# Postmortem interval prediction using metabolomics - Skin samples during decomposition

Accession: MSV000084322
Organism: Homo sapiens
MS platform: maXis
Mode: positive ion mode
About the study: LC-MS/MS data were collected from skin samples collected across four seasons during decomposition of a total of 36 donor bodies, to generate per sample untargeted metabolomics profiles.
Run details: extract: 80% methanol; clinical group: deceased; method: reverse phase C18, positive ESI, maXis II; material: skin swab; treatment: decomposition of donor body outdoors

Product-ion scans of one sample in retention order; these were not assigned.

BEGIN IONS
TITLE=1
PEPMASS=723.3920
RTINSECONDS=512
119.087 11
165.062 11
201.069 10
323.295 11
436.128 10
465.219 9
470.237 10
521.217 11
521.265 10
537.193 11
555.227 12
557.232 12
568.482 11
578.404 10
593.327 10
611.267 11
667.307 16
720.452 11
720.516 10
721.403 16
721.487 18
723.390 100
END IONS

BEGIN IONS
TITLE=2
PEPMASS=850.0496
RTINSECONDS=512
105.064 15
131.089 15
223.140 14
233.143 13
257.166 16
259.257 14
279.138 18
281.144 12
283.084 12
378.176 13
403.246 12
412.172 12
533.363 17
534.396 17
563.963 12
570.345 12
665.579 15
675.978 20
689.418 12
807.980 100
809.005 19
850.048 47
END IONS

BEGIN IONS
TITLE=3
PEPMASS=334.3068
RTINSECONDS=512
227.184 100
288.259 63
318.213 34
334.311 97
END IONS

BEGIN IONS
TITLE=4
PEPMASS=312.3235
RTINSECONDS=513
105.033 7
113.090 11
117.096 9
145.119 10
165.129 10
169.124 9
173.113 10
183.141 10
189.114 14
193.159 14
207.126 9
213.143 3
215.160 12
271.257 11
276.867 9
293.041 11
293.196 11
295.186 8
296.208 8
310.219 8
310.322 4
312.322 100
END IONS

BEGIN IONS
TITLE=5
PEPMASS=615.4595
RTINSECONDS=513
165.126 8
174.118 10
217.206 11
235.126 8
257.985 8
261.108 8
281.253 9
288.198 8
317.206 18
319.227 36
321.237 13
335.213 31
335.260 8
336.225 7
338.228 9
380.276 9
412.343 7
427.358 9
505.342 9
560.482 8
613.449 29
615.452 100
END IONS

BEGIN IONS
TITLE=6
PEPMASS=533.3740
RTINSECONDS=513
95.083 11
189.108 7
211.127 11
234.176 10
235.159 9
251.181 10
253.169 9
256.135 8
270.190 10
281.211 13
296.868 8
306.212 14
306.239 7
321.243 10
351.337 9
361.178 8
473.745 7
489.810 9
531.333 16
531.372 10
531.410 10
533.378 100
END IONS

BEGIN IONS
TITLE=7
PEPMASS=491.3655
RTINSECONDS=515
93.075 16
117.081 17
163.146 12
166.156 18
171.120 12
185.083 10
191.114 11
195.145 10
200.099 11
233.184 11
265.253 16
268.785 8
273.155 14
277.212 10
292.162 9
304.219 9
381.804 11
457.217 12
484.857 11
488.356 11
489.353 15
491.371 100
END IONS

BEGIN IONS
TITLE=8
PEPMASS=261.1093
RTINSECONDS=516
93.069 10
261.112 100
END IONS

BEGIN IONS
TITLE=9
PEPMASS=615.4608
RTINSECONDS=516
116.067 4
163.077 7
223.129 5
235.138 4
279.152 3
281.237 5
295.244 3
315.191 9
319.237 6
320.221 5
320.245 5
321.202 5
333.197 9
335.221 10
335.245 6
336.202 5
336.224 4
357.147 6
528.429 5
612.485 4
613.438 11
615.462 100
END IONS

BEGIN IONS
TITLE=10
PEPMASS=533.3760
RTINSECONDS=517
105.078 6
180.967 5
207.147 5
245.197 5
249.102 6
292.214 7
304.212 4
334.217 2
358.267 4
365.305 4
369.333 5
515.374 4
517.461 8
531.373 10
533.383 100
END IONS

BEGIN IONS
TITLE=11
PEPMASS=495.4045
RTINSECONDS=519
99.047 24
121.098 21
161.132 34
163.147 61
177.128 29
193.101 23
196.136 25
196.175 41
213.150 49
223.167 33
224.171 29
231.156 24
237.197 22
241.149 66
241.181 100
283.250 21
435.375 49
477.378 35
478.403 26
493.351 57
493.389 56
495.407 65
END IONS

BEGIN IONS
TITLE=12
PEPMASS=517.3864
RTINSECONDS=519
199.141 75
233.172 43
235.117 72
240.183 69
295.268 38
297.280 61
331.313 70
361.266 90
380.181 30
395.296 56
401.189 34
472.360 100
481.249 84
497.394 70
498.388 59
503.448 59
514.428 44
515.349 80
END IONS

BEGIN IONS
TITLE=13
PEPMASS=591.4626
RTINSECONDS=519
115.079 29
139.110 27
153.120 22
167.151 29
177.128 53
189.113 31
275.194 29
277.226 24
279.195 30
279.225 25
291.202 25
291.253 23
293.214 45
295.232 39
297.251 34
311.220 36
330.142 27
336.221 36
419.377 24
573.517 36
589.438 52
591.468 100
END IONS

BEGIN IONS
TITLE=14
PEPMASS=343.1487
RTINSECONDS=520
105.031 5
109.104 23
163.040 20
163.050 20
163.076 100
164.020 35
164.077 71
167.139 18
187.104 19
239.108 21
247.146 21
286.169 16
327.179 17
341.229 15
341.259 34
341.294 42
END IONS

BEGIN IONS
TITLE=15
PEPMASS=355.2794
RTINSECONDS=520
140.150 9
161.105 9
241.194 4
259.160 5
270.886 10
295.160 6
352.337 6
353.229 6
353.308 13
353.370 15
355.279 100
END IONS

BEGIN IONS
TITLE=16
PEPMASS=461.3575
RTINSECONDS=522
155.076 11
157.085 7
163.082 10
178.099 7
178.127 6
202.251 5
204.134 6
270.214 7
272.175 2
402.351 6
443.361 4
459.235 4
459.311 6
461.363 100
END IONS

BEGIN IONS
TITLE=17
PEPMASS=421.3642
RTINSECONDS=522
85.106 47
141.094 25
149.128 35
151.126 23
159.102 28
161.137 28
173.113 33
173.137 23
180.984 64
185.087 34
217.132 47
217.163 100
218.152 24
231.209 23
236.920 25
237.049 30
245.221 22
275.276 24
292.260 26
311.294 34
367.178 32
385.353 25
END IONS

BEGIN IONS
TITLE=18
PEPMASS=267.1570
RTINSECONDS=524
121.101 22
153.123 18
169.099 17
209.119 27
231.170 14
267.156 100
END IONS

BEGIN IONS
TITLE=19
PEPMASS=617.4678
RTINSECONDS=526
227.157 6
271.207 5
298.286 6
317.204 12
321.240 23
323.222 5
327.237 5
331.160 6
335.211 14
335.252 6
337.284 9
361.194 5
363.257 5
428.382 6
429.372 5
574.422 5
585.408 6
596.454 7
614.465 8
615.445 44
615.505 5
617.471 100
END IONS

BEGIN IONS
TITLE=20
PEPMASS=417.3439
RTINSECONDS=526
95.086 16
127.141 15
133.097 36
135.065 21
135.090 100
136.093 11
149.018 16
153.090 18
154.997 10
189.161 15
281.153 25
415.298 31
415.336 19
END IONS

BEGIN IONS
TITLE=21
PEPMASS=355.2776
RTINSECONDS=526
226.050 6
284.287 23
299.246 13
301.010 8
331.247 9
353.206 9
353.334 4
355.275 100
END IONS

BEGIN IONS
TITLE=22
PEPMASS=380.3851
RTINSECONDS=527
170.156 4
184.173 16
212.206 4
241.172 6
259.065 9
268.262 5
279.068 3
296.268 2
343.262 6
361.242 5
373.889 5
380.385 100
END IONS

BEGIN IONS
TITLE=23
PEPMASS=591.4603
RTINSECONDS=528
123.083 19
164.093 23
167.143 21
171.108 22
193.129 23
203.109 25
237.213 20
276.199 21
279.223 26
293.177 20
293.206 32
293.251 23
295.232 31
309.206 30
309.245 32
310.251 22
321.271 50
335.213 43
337.278 29
589.269 20
589.496 28
591.464 100
END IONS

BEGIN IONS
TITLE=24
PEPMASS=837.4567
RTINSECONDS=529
195.092 4
233.171 4
268.187 4
283.266 10
365.098 5
365.138 12
365.181 5
502.358 4
549.086 4
579.278 5
591.205 4
636.314 5
637.322 5
669.219 5
708.336 5
726.322 4
781.273 4
781.396 9
834.483 5
835.468 9
835.541 6
837.462 100
END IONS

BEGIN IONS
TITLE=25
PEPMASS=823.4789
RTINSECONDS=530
99.074 2
194.105 2
243.141 2
310.245 3
347.171 2
411.096 2
479.290 2
637.288 3
665.357 2
666.368 2
693.314 2
693.360 5
694.311 3
711.364 2
721.423 2
767.337 2
767.417 3
820.556 3
820.641 2
821.466 9
821.600 2
823.473 100
END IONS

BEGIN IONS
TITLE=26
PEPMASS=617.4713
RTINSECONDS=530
95.084 5
179.151 5
195.101 8
235.163 4
246.920 5
248.138 4
265.269 6
319.218 8
320.227 5
323.255 4
333.209 6
334.225 6
335.163 7
335.219 14
336.221 12
544.270 4
599.423 4
614.474 6
615.408 11
615.451 15
615.572 5
617.477 100
END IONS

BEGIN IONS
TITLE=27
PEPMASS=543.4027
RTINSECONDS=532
97.067 19
125.107 17
179.176 9
181.112 19
183.094 11
233.117 20
244.125 10
255.224 11
256.160 13
279.146 13
281.173 15
282.185 14
289.166 14
291.199 19
293.211 15
297.237 10
388.396 16
405.389 13
429.373 16
431.234 14
507.453 15
543.399 100
END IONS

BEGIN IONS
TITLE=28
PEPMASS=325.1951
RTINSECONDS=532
111.118 62
125.092 100
284.281 47
289.134 35
323.176 49
END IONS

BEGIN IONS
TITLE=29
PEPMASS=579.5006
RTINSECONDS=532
96.087 21
109.104 15
113.088 17
121.099 23
163.097 19
165.170 16
167.137 18
189.096 20
189.122 16
196.143 19
249.224 26
267.257 15
277.211 100
278.221 24
279.226 20
293.215 17
295.228 93
297.233 18
407.379 17
408.395 16
544.458 15
577.425 16
END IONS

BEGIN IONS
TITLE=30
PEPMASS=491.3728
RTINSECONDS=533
125.096 3
145.061 4
179.122 5
191.093 3
213.148 5
215.149 4
247.198 5
297.278 3
303.173 4
321.267 3
333.310 2
337.108 3
345.264 5
471.494 3
475.317 3
487.700 4
487.814 3
488.392 3
489.319 6
489.353 5
489.424 3
491.368 100
END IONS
